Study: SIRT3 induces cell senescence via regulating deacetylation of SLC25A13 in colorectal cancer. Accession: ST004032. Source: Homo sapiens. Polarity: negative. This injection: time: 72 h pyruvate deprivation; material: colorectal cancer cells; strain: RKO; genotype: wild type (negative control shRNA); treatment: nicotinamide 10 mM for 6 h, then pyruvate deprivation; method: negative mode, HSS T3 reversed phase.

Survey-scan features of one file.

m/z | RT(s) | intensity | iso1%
360.003 | 54 | 5.8e5 | -
470.773 | 54 | 4.5e5 | -
396.841 | 55 | 2.0e6 | -
394.796 | 55 | 1.8e6 | -
256.875 | 55 | 1.8e6 | -
452.755 | 55 | 1.7e6 | -
342.873 | 55 | 1.5e6 | -
312.860 | 55 | 1.3e6 | -
348.818 | 55 | 1.3e6 | -
232.901 | 55 | 1.2e6 | -
408.773 | 55 | 1.2e6 | -
476.781 | 55 | 1.1e6 | -
247.056 | 55 | 1.1e6 | -
416.826 | 55 | 1.1e6 | -
436.938 | 55 | 1.0e6 | -
474.784 | 55 | 9.7e5 | -
110.983 | 55 | 9.1e5 | -
346.089 | 55 | 8.7e5 | -
374.938 | 55 | 8.3e5 | -
172.898 | 55 | 8.2e5 | -
568.719 | 55 | 8.0e5 | -
286.969 | 55 | 7.6e5 | -
532.742 | 55 | 7.2e5 | -
230.857 | 55 | 6.3e5 | -
80.961 | 55 | 6.3e5 | -
290.812 | 55 | 5.6e5 | -
494.897 | 55 | 4.7e5 | -
284.914 | 55 | 4.3e5 | -
454.800 | 56 | 2.1e6 | -
170.900 | 56 | 2.0e6 | -
257.810 | 56 | 2.0e6 | -
310.862 | 56 | 1.9e6 | -
134.893 | 56 | 1.8e6 | -
259.807 | 56 | 1.7e6 | -
378.980 | 56 | 1.7e6 | -
412.881 | 56 | 1.7e6 | -
356.998 | 56 | 1.6e6 | -
514.802 | 56 | 1.6e6 | -
510.761 | 56 | 1.6e6 | -
207.008 | 56 | 1.6e6 | -
